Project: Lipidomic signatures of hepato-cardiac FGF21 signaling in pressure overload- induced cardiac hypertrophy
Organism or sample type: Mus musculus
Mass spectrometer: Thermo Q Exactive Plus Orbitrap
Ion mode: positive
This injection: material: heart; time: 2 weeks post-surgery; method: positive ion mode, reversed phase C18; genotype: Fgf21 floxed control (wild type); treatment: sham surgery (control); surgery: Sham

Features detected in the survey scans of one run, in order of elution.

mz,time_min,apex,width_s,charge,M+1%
749.750,14.24,1.3e6,5,1,53
706.683,14.24,1.1e6,5,-,-
818.720,14.26,1.4e6,7,1,26
839.698,14.26,3.6e5,7,1,50
764.524,14.26,1.3e5,9,-,-
698.630,14.28,1.3e6,5,1,42
740.677,14.28,6.9e5,5,-,-
176.128,14.28,1.3e5,269,-,-
385.273,14.28,8.5e4,11,-,-
828.648,14.30,2.2e5,6,-,-
627.535,14.30,9.0e4,7,-,-
650.646,14.32,1.6e6,4,1,46
736.646,14.32,1.5e6,5,1,47
792.708,14.32,1.2e6,5,1,50
710.631,14.32,1.2e6,3,1,45
766.693,14.32,1.2e6,5,1,51
778.693,14.32,9.9e5,5,1,52
752.677,14.32,8.4e5,3,1,51
906.260,14.32,6.0e5,5,1,79
713.570,14.32,5.8e5,5,1,46
687.554,14.32,4.8e5,3,-,-
764.677,14.32,3.6e5,5,1,51
832.679,14.32,1.0e5,7,-,-
912.765,14.32,8.1e4,7,-,-
851.698,14.33,3.0e5,7,1,55
793.613,14.33,2.1e5,5,-,-
749.641,14.33,2.0e5,6,-,-
912.744,14.33,1.6e5,5,-,-
911.757,14.33,8.4e4,8,-,-
241.222,14.33,7.3e4,25,-,-
624.630,14.36,1.1e6,6,1,40
776.677,14.36,8.3e5,4,1,52
762.661,14.36,4.8e5,4,1,51
804.708,14.36,3.2e5,4,-,-
739.585,14.36,2.1e5,5,-,-
252.228,14.36,8.2e4,26,-,-
162.128,14.36,7.6e4,80,-,-
225.209,14.37,4.6e5,35,-,-
211.193,14.37,4.0e5,29,-,-
227.206,14.37,1.5e5,28,-,-
858.694,14.37,1.0e5,10,-,-
788.523,14.37,8.6e4,5,-,-
668.655,14.39,1.1e6,5,1,41
662.645,14.39,6.1e5,5,1,46
577.519,14.39,5.6e5,5,1,36
1028.789,14.39,3.5e5,5,1,74
644.634,14.39,2.9e5,9,-,-
760.645,14.39,2.3e5,5,-,-
1033.744,14.39,2.0e5,5,-,-
1098.867,14.39,1.4e5,5,-,-
575.504,14.39,8.1e4,9,-,-
195.185,14.39,7.7e4,104,-,-
694.683,14.41,1.7e6,5,1,43
680.667,14.41,9.3e5,5,-,-
709.718,14.41,3.3e5,7,-,-
786.637,14.41,2.6e5,6,1,49
1052.765,14.41,2.5e5,4,1,60
1089.858,14.41,1.7e5,4,1,80
826.713,14.41,1.0e5,26,-,-
168.102,14.41,9.9e4,114,-,-
1030.783,14.43,4.6e5,6,1,63
651.535,14.43,3.5e5,6,1,50
1117.888,14.43,2.6e5,6,1,78
760.622,14.43,2.2e5,6,-,-
1131.904,14.43,2.0e5,6,1,73
434.311,14.43,1.4e5,41,-,-
1047.810,14.43,1.4e5,4,-,-
402.248,14.43,1.2e5,107,-,-
504.353,14.43,1.2e5,105,-,-
251.196,14.43,9.2e4,21,-,-
501.408,14.44,3.3e5,43,-,-
515.424,14.44,2.8e5,42,1,36
1056.798,14.44,2.7e5,5,1,71
812.656,14.44,2.0e5,6,-,-
394.280,14.44,1.2e5,60,-,-
603.535,14.44,1.1e5,7,-,-
1078.782,14.44,1.1e5,5,-,-
529.440,14.44,1.0e5,36,-,-
308.294,14.44,9.2e4,5,-,-
670.599,14.46,1.3e5,5,-,-
428.301,14.46,7.3e4,36,-,-
830.700,14.49,5.8e5,13,1,51
804.685,14.49,5.0e5,11,1,45
662.645,14.49,4.5e5,5,-,-
645.488,14.49,2.4e5,7,-,-
222.149,14.49,1.4e5,301,-,-
404.300,14.49,9.5e4,107,-,-
904.761,14.49,9.3e4,5,-,-
472.327,14.49,7.8e4,58,-,-
695.504,14.51,1.1e6,6,1,52
642.604,14.51,6.5e5,3,-,-
696.614,14.51,3.0e5,5,-,-
341.305,14.51,2.7e5,6,-,-
788.653,14.51,2.6e5,6,1,42
668.619,14.51,1.8e5,5,-,-
378.248,14.51,1.6e5,77,-,-
386.253,14.51,1.0e5,113,-,-
176.139,14.51,1.0e5,124,-,-
930.776,14.51,9.0e4,4,-,-
436.290,14.51,8.6e4,73,-,-
832.736,14.51,8.5e4,5,-,-
972.825,14.51,7.9e4,4,-,-
694.635,14.52,4.0e5,4,-,-
227.175,14.52,8.9e4,73,-,-
380.264,14.52,7.4e4,38,-,-
346.222,14.54,1.7e5,191,-,-
358.258,14.54,1.2e5,134,-,-
786.661,14.56,1.7e5,13,-,-
888.766,14.56,1.5e5,14,1,60
213.190,14.56,1.4e5,31,-,-
930.813,14.56,1.3e5,11,1,79
239.225,14.58,2.0e5,35,-,-
722.630,14.58,1.8e5,8,1,50
238.212,14.58,7.8e4,25,-,-
638.645,14.59,5.1e5,3,1,43
460.326,14.59,1.2e5,108,-,-
474.342,14.59,9.5e4,107,-,-
529.414,14.59,7.1e4,48,-,-
843.731,14.60,8.8e5,12,1,55
376.269,14.60,1.3e5,112,-,-
348.237,14.60,1.3e5,279,-,-
362.217,14.60,1.2e5,296,-,-
422.275,14.60,1.0e5,73,-,-
846.695,14.62,6.2e5,14,1,56
608.634,14.62,5.9e5,4,-,-
720.650,14.62,3.0e5,4,-,-
1101.893,14.62,2.1e5,8,1,78
390.284,14.62,1.5e5,102,-,-
366.248,14.62,1.3e5,77,-,-
320.206,14.62,1.3e5,201,-,-
546.400,14.62,1.1e5,83,-,-
370.258,14.62,1.0e5,79,-,-
488.322,14.62,1.0e5,68,-,-
195.138,14.62,9.7e4,75,-,-
502.337,14.62,9.5e4,75,-,-
408.295,14.62,9.3e4,71,-,-
1495.962,14.65,1.0e6,7,1,71
872.710,14.65,6.9e5,15,1,61
672.626,14.65,4.6e5,5,-,-
764.523,14.65,2.9e5,8,-,-
792.553,14.65,2.6e5,10,1,53
282.279,14.65,2.5e5,16,-,-
914.781,14.65,1.8e5,10,-,-
1014.787,14.65,1.8e5,5,-,-
1073.863,14.65,1.7e5,8,-,-
444.295,14.65,1.2e5,104,-,-
840.728,14.65,1.1e5,15,-,-
1486.974,14.65,1.1e5,6,1,107
430.316,14.65,1.1e5,108,-,-
464.322,14.65,1.1e5,42,-,-
506.332,14.65,1.1e5,69,-,-
478.301,14.65,9.0e4,46,-,-
488.300,14.65,7.2e4,14,-,-
684.613,14.68,2.0e6,8,1,46
786.700,14.68,1.9e6,10,1,50
800.716,14.68,7.3e5,6,1,50
726.660,14.68,6.7e5,8,1,40
1030.782,14.68,5.0e5,6,-,-
758.668,14.68,4.2e5,14,-,-
577.519,14.68,3.0e5,7,-,-
487.393,14.68,2.8e5,28,1,36
732.617,14.68,2.7e5,6,-,-
768.707,14.68,2.6e5,8,-,-
712.647,14.68,2.1e5,9,-,-
862.692,14.68,1.8e5,11,-,-
502.411,14.68,1.4e5,24,-,-
420.259,14.68,1.1e5,75,-,-
787.604,14.68,9.4e4,10,-,-
886.749,14.72,3.8e5,12,-,-
764.677,14.72,3.6e5,9,-,-
982.843,14.72,2.5e5,8,-,-
912.764,14.72,2.3e5,14,1,81
898.728,14.72,2.3e5,16,1,53
601.520,14.72,1.6e5,9,-,-
392.264,14.72,1.6e5,87,-,-
474.306,14.72,1.1e5,56,-,-
473.377,14.72,1.1e5,22,-,-
300.144,14.72,1.1e5,153,-,-
518.332,14.72,9.4e4,55,-,-
1438.972,14.75,6.1e5,6,1,93
1462.972,14.75,5.1e5,10,1,103
763.664,14.75,4.6e5,6,-,-
571.472,14.75,4.0e5,10,-,-
888.707,14.75,3.9e5,12,1,65
1445.945,14.75,3.8e5,16,-,-
1421.946,14.75,3.6e5,10,-,-
1471.961,14.79,1.5e6,8,1,58
1488.988,14.79,1.4e6,12,1,112
621.488,14.79,1.0e6,14,1,37
388.255,14.79,1.0e6,6,-,-
169.086,14.79,9.1e5,8,-,-
590.427,14.79,7.1e5,8,-,-
416.300,14.79,2.2e5,76,-,-
816.647,14.79,2.0e5,22,-,-
297.242,14.79,2.0e5,21,-,-
290.159,14.79,1.7e5,44,-,-
452.394,14.79,1.7e5,16,-,-
759.572,14.79,1.7e5,21,-,-
416.264,14.79,1.5e5,89,-,-
432.259,14.79,1.5e5,25,-,-
